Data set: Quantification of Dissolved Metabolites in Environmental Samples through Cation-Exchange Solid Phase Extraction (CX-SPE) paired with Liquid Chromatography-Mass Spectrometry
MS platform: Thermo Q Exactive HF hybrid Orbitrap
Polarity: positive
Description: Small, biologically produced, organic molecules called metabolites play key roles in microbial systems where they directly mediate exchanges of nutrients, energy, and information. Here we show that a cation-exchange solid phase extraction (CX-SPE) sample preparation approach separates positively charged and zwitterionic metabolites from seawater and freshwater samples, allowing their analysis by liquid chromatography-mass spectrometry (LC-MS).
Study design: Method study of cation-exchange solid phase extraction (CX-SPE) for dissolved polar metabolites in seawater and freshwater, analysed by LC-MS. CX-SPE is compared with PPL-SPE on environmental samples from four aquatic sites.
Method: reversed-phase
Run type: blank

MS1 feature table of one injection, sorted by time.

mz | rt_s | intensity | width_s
254.175 | 409 | 6.0e4 | 4
94.546 | 409 | 1.3e5 | 34
298.148 | 409 | 1.0e5 | 3
253.090 | 409 | 9.6e4 | 3
260.128 | 410 | 8.1e4 | 4
214.050 | 410 | 7.4e4 | 3
183.989 | 410 | 6.4e4 | 5
156.991 | 410 | 1.5e5 | 75
207.102 | 411 | 6.8e4 | 5
189.091 | 411 | 2.8e5 | 3
231.102 | 411 | 9.2e4 | 4
183.989 | 412 | 6.5e4 | 8
188.563 | 412 | 4.3e5 | 8
134.090 | 412 | 2.9e5 | 2
135.096 | 412 | 1.4e5 | 2
253.144 | 412 | 9.6e4 | 4
195.118 | 413 | 1.3e5 | 3
273.089 | 413 | 1.1e5 | 3
394.202 | 413 | 8.3e4 | 9
134.090 | 413 | 3.7e5 | 2
133.084 | 413 | 2.1e5 | 3
191.107 | 413 | 1.8e5 | 5
225.196 | 414 | 4.9e5 | 9
301.179 | 414 | 1.5e5 | 3
211.596 | 414 | 1.1e5 | 3
302.186 | 414 | 1.1e5 | 3
230.085 | 414 | 9.9e4 | 4
298.157 | 414 | 4.3e5 | 3
196.059 | 414 | 7.5e4 | 3
219.138 | 414 | 1.4e5 | 4
300.196 | 415 | 7.1e4 | 4
230.154 | 416 | 9.9e4 | 5
163.075 | 416 | 4.9e5 | 4
261.110 | 416 | 4.1e5 | 3
181.122 | 416 | 3.0e5 | 4
233.117 | 416 | 8.8e4 | 6
105.034 | 416 | 7.1e4 | 5
221.163 | 416 | 1.7e5 | 3
200.178 | 416 | 1.2e5 | 3
259.133 | 416 | 1.1e5 | 3
312.196 | 416 | 8.7e4 | 15
263.164 | 416 | 7.3e4 | 4
187.045 | 416 | 6.6e4 | 4
227.128 | 417 | 1.3e5 | 3
272.186 | 417 | 6.9e4 | 2
111.021 | 417 | 4.0e5 | 18
205.086 | 417 | 3.2e5 | 3
234.112 | 417 | 8.4e4 | 3
289.249 | 417 | 6.4e4 | 2
226.180 | 418 | 9.0e4 | 4
362.170 | 418 | 6.2e4 | 2
225.030 | 418 | 1.3e5 | 120
138.128 | 418 | 9.2e4 | 3
249.149 | 418 | 7.1e4 | 3
175.075 | 418 | 2.2e5 | 4
246.170 | 419 | 1.4e5 | 3
246.243 | 419 | 8.3e4 | 10
235.097 | 420 | 6.7e4 | 4
183.989 | 420 | 6.0e4 | 12
217.089 | 421 | 1.4e5 | 17
163.112 | 421 | 4.1e5 | 4
300.196 | 421 | 8.4e4 | 4
188.564 | 421 | 4.4e5 | 8
188.107 | 421 | 1.7e5 | 4
302.139 | 421 | 9.5e4 | 3
277.180 | 422 | 6.0e4 | 3
180.068 | 423 | 6.1e4 | 3
163.075 | 423 | 4.8e5 | 3
205.123 | 423 | 1.3e5 | 3
231.102 | 423 | 1.1e5 | 3
239.128 | 424 | 4.7e5 | 3
189.091 | 424 | 3.6e5 | 3
284.186 | 424 | 3.2e5 | 3
109.102 | 424 | 9.6e4 | 7
105.034 | 424 | 8.9e4 | 4
104.532 | 424 | 8.0e4 | 26
291.069 | 424 | 7.2e4 | 3
155.107 | 424 | 9.1e4 | 5
188.564 | 424 | 4.2e5 | 6
438.083 | 424 | 3.2e5 | 11
277.144 | 424 | 8.5e4 | 5
202.123 | 424 | 8.4e4 | 3
350.175 | 424 | 8.2e4 | 18
298.157 | 425 | 4.1e5 | 3
191.107 | 425 | 3.0e5 | 4
157.122 | 425 | 1.5e5 | 3
230.096 | 425 | 8.6e4 | 2
219.102 | 425 | 2.2e5 | 8
299.092 | 425 | 1.1e5 | 9
229.068 | 426 | 1.5e5 | 3
110.521 | 426 | 1.1e5 | 137
241.141 | 426 | 1.0e5 | 3
490.064 | 426 | 1.3e5 | 2
284.961 | 426 | 9.3e4 | 3
428.117 | 426 | 1.8e5 | 2
393.080 | 426 | 1.1e5 | 2
286.959 | 426 | 8.8e4 | 3
217.089 | 427 | 1.3e5 | 17
349.259 | 427 | 7.3e4 | 2
361.144 | 427 | 6.7e4 | 7
233.111 | 428 | 1.9e5 | 30
219.138 | 428 | 1.1e5 | 4
233.154 | 429 | 7.3e4 | 3
199.573 | 430 | 7.3e4 | 2
273.089 | 430 | 7.0e4 | 3
178.123 | 431 | 1.4e5 | 4
243.102 | 431 | 7.3e4 | 7
278.118 | 431 | 1.0e5 | 4
221.117 | 431 | 1.0e5 | 4
203.107 | 431 | 4.8e5 | 3
218.152 | 431 | 6.4e4 | 4
175.112 | 431 | 6.3e4 | 7
188.564 | 432 | 3.9e5 | 6
336.160 | 432 | 2.3e5 | 9
186.091 | 432 | 7.9e4 | 4
260.128 | 432 | 6.7e4 | 4
226.144 | 432 | 9.8e4 | 3
188.543 | 432 | 8.7e4 | 2
241.086 | 432 | 4.3e5 | 3
102.092 | 432 | 2.0e5 | 19
190.123 | 433 | 8.2e4 | 5
201.560 | 433 | 6.4e4 | 11
296.117 | 433 | 8.4e4 | 3
186.556 | 433 | 7.5e4 | 7
217.144 | 433 | 3.9e5 | 3
189.589 | 433 | 1.9e5 | 2
337.144 | 433 | 1.7e5 | 3
199.133 | 433 | 1.6e5 | 3
153.128 | 433 | 1.6e5 | 3
135.117 | 433 | 1.1e5 | 3
228.105 | 433 | 7.5e4 | 4
235.076 | 433 | 6.1e4 | 3
227.070 | 434 | 3.4e5 | 3
212.165 | 434 | 3.2e5 | 3
230.175 | 434 | 2.5e5 | 3
169.075 | 434 | 2.4e5 | 3
211.079 | 434 | 1.8e5 | 3
502.100 | 434 | 7.7e4 | 3
249.091 | 434 | 6.3e4 | 3
123.551 | 434 | 6.3e4 | 24
405.116 | 434 | 3.7e5 | 2
194.552 | 434 | 1.5e5 | 3
165.128 | 434 | 7.5e4 | 4
244.170 | 434 | 7.1e4 | 5
440.153 | 434 | 3.7e5 | 2
215.107 | 435 | 3.3e5 | 3
235.097 | 435 | 2.3e5 | 3
256.046 | 435 | 1.5e5 | 24
461.103 | 435 | 1.2e5 | 3
222.513 | 435 | 6.6e4 | 2
456.148 | 435 | 5.3e5 | 2
518.095 | 435 | 2.5e5 | 2
260.114 | 435 | 1.2e5 | 65
183.138 | 435 | 7.2e4 | 3
271.079 | 435 | 1.0e5 | 3
106.029 | 435 | 8.0e4 | 105
364.191 | 436 | 1.6e5 | 12
109.522 | 436 | 1.2e5 | 114
111.021 | 436 | 3.8e5 | 8
204.139 | 436 | 7.7e4 | 4
183.138 | 436 | 7.3e4 | 2
235.115 | 437 | 9.1e4 | 5
277.180 | 437 | 1.1e5 | 3
188.564 | 437 | 4.0e5 | 6
207.084 | 437 | 2.9e5 | 3
199.566 | 437 | 1.0e5 | 44
217.086 | 437 | 6.8e4 | 4
210.092 | 438 | 2.8e5 | 3
181.122 | 439 | 1.6e5 | 8
257.027 | 440 | 3.2e5 | 3
239.016 | 440 | 1.4e5 | 3
320.165 | 440 | 1.2e5 | 14
103.038 | 440 | 9.7e4 | 73
223.064 | 440 | 1.3e5 | 4
157.122 | 440 | 1.1e5 | 4
227.107 | 441 | 1.4e5 | 3
220.079 | 441 | 1.2e5 | 28
381.204 | 441 | 8.1e4 | 5
244.134 | 441 | 6.7e4 | 8
188.564 | 441 | 4.1e5 | 2
139.112 | 441 | 1.2e5 | 4
198.011 | 442 | 5.3e5 | 133
251.070 | 443 | 3.6e5 | 3
269.081 | 443 | 2.7e5 | 3
103.032 | 443 | 2.0e5 | 156
229.086 | 443 | 1.7e5 | 26
312.196 | 443 | 1.4e5 | 12
281.081 | 443 | 8.0e4 | 4
215.557 | 443 | 1.9e5 | 3
245.118 | 443 | 1.2e5 | 4
189.091 | 444 | 3.5e5 | 3
111.021 | 444 | 3.5e5 | 5
376.155 | 444 | 1.2e5 | 3
183.988 | 444 | 6.1e4 | 1
191.107 | 444 | 1.4e5 | 5
207.102 | 444 | 8.9e4 | 5
402.285 | 444 | 6.3e4 | 3
393.116 | 444 | 6.2e4 | 3
223.115 | 444 | 2.2e5 | 7
217.089 | 445 | 1.2e5 | 7
183.138 | 445 | 8.8e4 | 3
110.519 | 445 | 7.5e4 | 27
111.537 | 445 | 9.2e4 | 26
219.102 | 447 | 2.1e5 | 4
277.155 | 447 | 9.9e4 | 3
111.021 | 447 | 4.1e5 | 17
291.159 | 447 | 9.1e4 | 3
422.197 | 447 | 6.8e4 | 10
271.097 | 448 | 7.4e4 | 4
237.095 | 448 | 9.5e4 | 3
249.112 | 449 | 2.5e5 | 3
232.170 | 449 | 2.0e5 | 3
223.097 | 449 | 1.6e5 | 3
231.077 | 449 | 1.2e5 | 3
295.173 | 449 | 7.8e4 | 4
299.128 | 449 | 1.0e5 | 3
181.048 | 449 | 8.3e4 | 35
143.060 | 449 | 8.2e4 | 25
94.547 | 449 | 7.9e4 | 15
156.984 | 450 | 3.8e5 | 165
203.107 | 450 | 1.1e5 | 9
166.065 | 450 | 1.0e5 | 86
181.122 | 450 | 9.4e4 | 4
289.144 | 450 | 9.3e4 | 2
183.079 | 450 | 8.4e4 | 4
216.160 | 450 | 8.2e4 | 4
271.133 | 450 | 7.6e4 | 3
271.079 | 450 | 7.3e4 | 4
321.149 | 450 | 7.0e4 | 4
179.102 | 450 | 3.6e5 | 3
197.167 | 450 | 2.3e5 | 3
350.175 | 450 | 2.0e5 | 7
295.275 | 450 | 9.3e4 | 3
278.910 | 450 | 8.5e4 | 133
283.097 | 450 | 8.1e4 | 4
183.989 | 450 | 6.7e4 | 4
153.993 | 450 | 6.3e4 | 111
259.178 | 450 | 3.5e5 | 3
199.615 | 450 | 1.0e5 | 3
116.015 | 450 | 9.2e4 | 27
95.044 | 451 | 1.3e5 | 110
237.196 | 451 | 9.4e4 | 3
186.091 | 451 | 1.1e5 | 4
165.068 | 451 | 9.1e4 | 94
143.011 | 451 | 2.2e5 | 141
185.023 | 451 | 1.9e5 | 266
276.913 | 451 | 1.3e5 | 140
261.185 | 451 | 1.2e5 | 4
222.512 | 451 | 8.9e4 | 4
231.102 | 451 | 8.3e4 | 8
215.146 | 451 | 6.2e4 | 5
287.164 | 452 | 2.9e5 | 3
181.090 | 452 | 1.3e5 | 57
269.157 | 452 | 6.7e4 | 2
209.987 | 452 | 6.5e4 | 143
188.564 | 452 | 4.3e5 | 7
384.181 | 452 | 1.7e5 | 5
334.180 | 452 | 9.0e4 | 5
141.014 | 452 | 7.3e4 | 75
235.075 | 452 | 6.4e4 | 6
331.133 | 453 | 3.4e5 | 5
173.096 | 453 | 9.8e4 | 4
285.151 | 453 | 8.2e4 | 3
214.943 | 453 | 7.2e4 | 86
219.102 | 453 | 4.0e5 | 3
261.149 | 453 | 2.5e5 | 4
217.089 | 453 | 1.3e5 | 9
306.207 | 453 | 7.3e4 | 5
140.015 | 453 | 6.7e4 | 88
238.180 | 453 | 6.7e4 | 3
188.564 | 453 | 4.3e5 | 4
190.123 | 453 | 1.8e5 | 3
264.160 | 453 | 1.4e5 | 4
263.164 | 453 | 6.4e4 | 4
265.123 | 454 | 8.6e4 | 3
130.533 | 454 | 8.4e4 | 90
306.149 | 454 | 7.0e4 | 5
257.117 | 454 | 1.2e5 | 4
199.076 | 454 | 9.0e4 | 3
200.008 | 455 | 1.6e5 | 127
439.122 | 455 | 1.6e5 | 3
303.123 | 455 | 9.7e4 | 3
208.079 | 455 | 8.1e4 | 3
282.207 | 455 | 7.4e4 | 4
253.086 | 455 | 2.6e5 | 3
177.128 | 455 | 2.3e5 | 4
172.170 | 456 | 8.2e4 | 4
225.094 | 457 | 1.9e5 | 3
206.102 | 457 | 6.2e4 | 18
270.152 | 457 | 6.1e4 | 3
246.243 | 457 | 4.5e5 | 23
124.544 | 457 | 2.5e5 | 79
242.081 | 457 | 1.5e5 | 3
232.170 | 458 | 1.4e5 | 4
123.545 | 458 | 7.9e4 | 44
229.123 | 458 | 6.4e4 | 5
241.086 | 458 | 1.5e5 | 3
205.086 | 458 | 7.0e4 | 3
255.159 | 459 | 8.2e4 | 3
408.223 | 459 | 6.9e4 | 10
268.064 | 459 | 1.2e5 | 9
271.133 | 460 | 1.1e5 | 6
233.154 | 460 | 8.0e4 | 4
125.082 | 460 | 6.9e4 | 74
209.076 | 460 | 3.2e5 | 2
280.133 | 461 | 1.2e5 | 3
245.117 | 461 | 1.2e5 | 7
214.180 | 461 | 1.1e5 | 24
247.246 | 461 | 7.0e4 | 19
168.050 | 461 | 1.9e5 | 2
228.062 | 461 | 1.3e5 | 2
216.159 | 461 | 8.3e4 | 3
253.041 | 461 | 7.3e4 | 3
197.154 | 461 | 6.7e4 | 4
211.115 | 461 | 3.4e5 | 3
323.047 | 461 | 7.2e4 | 6
132.531 | 461 | 6.1e4 | 24
279.030 | 462 | 4.4e5 | 7
262.050 | 462 | 4.1e5 | 7
320.057 | 462 | 3.9e5 | 6
188.561 | 462 | 3.9e5 | 6
329.040 | 462 | 2.0e5 | 7
283.006 | 462 | 1.6e5 | 7
159.560 | 462 | 1.4e5 | 2
425.097 | 462 | 1.3e5 | 5
303.076 | 462 | 1.3e5 | 6
91.030 | 462 | 6.7e4 | 11
196.550 | 462 | 4.8e5 | 2
180.575 | 462 | 3.1e5 | 5
200.586 | 462 | 2.0e5 | 6
324.033 | 462 | 1.0e5 | 6
184.540 | 462 | 8.5e4 | 2
233.063 | 462 | 4.5e5 | 4
323.091 | 462 | 1.7e5 | 5
382.043 | 462 | 1.5e5 | 5
147.035 | 462 | 1.4e5 | 4
354.089 | 462 | 1.2e5 | 5
159.025 | 462 | 9.4e4 | 4
506.111 | 462 | 9.1e4 | 4
331.037 | 462 | 8.6e4 | 7
247.133 | 462 | 7.6e4 | 5
168.565 | 462 | 7.6e4 | 3
252.973 | 462 | 7.2e4 | 2
448.643 | 463 | 3.7e5 | 3
501.096 | 463 | 2.6e5 | 4
439.122 | 463 | 2.1e5 | 2
232.120 | 463 | 1.9e5 | 4
404.583 | 463 | 1.7e5 | 4
428.176 | 463 | 1.6e5 | 2
213.858 | 463 | 1.4e5 | 4
286.614 | 463 | 1.4e5 | 3
261.563 | 463 | 1.3e5 | 3
296.038 | 463 | 1.3e5 | 6
316.053 | 463 | 1.1e5 | 5
213.797 | 463 | 1.1e5 | 2
341.017 | 463 | 9.9e4 | 3
281.578 | 463 | 9.6e4 | 3
384.040 | 463 | 9.3e4 | 6
372.603 | 463 | 8.6e4 | 2
105.045 | 463 | 8.2e4 | 6
356.059 | 463 | 7.9e4 | 3
391.065 | 463 | 6.7e4 | 4
222.512 | 463 | 2.8e5 | 2
341.601 | 463 | 2.7e5 | 3
200.045 | 463 | 2.6e5 | 6
195.050 | 463 | 2.3e5 | 6
369.101 | 463 | 2.1e5 | 3
354.033 | 463 | 2.1e5 | 5
197.046 | 463 | 2.1e5 | 5
455.129 | 463 | 2.0e5 | 2
458.129 | 463 | 1.6e5 | 2
253.086 | 463 | 1.4e5 | 3
288.071 | 463 | 1.3e5 | 3
168.546 | 463 | 1.2e5 | 6
526.145 | 463 | 1.2e5 | 3
330.059 | 463 | 1.0e5 | 4
356.092 | 463 | 9.7e4 | 2
332.614 | 463 | 7.2e4 | 2
293.168 | 463 | 6.9e4 | 6
362.113 | 463 | 5.2e5 | 3
552.152 | 463 | 5.0e5 | 3
466.659 | 463 | 4.4e5 | 2
353.127 | 463 | 4.0e5 | 3
267.099 | 463 | 3.8e5 | 5
222.514 | 463 | 3.5e5 | 4
315.096 | 463 | 3.2e5 | 4
197.048 | 463 | 3.1e5 | 4
263.083 | 463 | 3.1e5 | 5
348.610 | 463 | 2.8e5 | 2
254.574 | 463 | 2.6e5 | 4
511.626 | 463 | 2.4e5 | 3
456.148 | 463 | 1.9e5 | 2
487.152 | 463 | 1.9e5 | 3
462.154 | 463 | 1.8e5 | 3
364.118 | 463 | 1.8e5 | 4
214.322 | 463 | 1.5e5 | 4
373.099 | 463 | 1.5e5 | 3
218.090 | 463 | 1.4e5 | 3
331.615 | 463 | 1.4e5 | 3
617.666 | 463 | 1.4e5 | 4
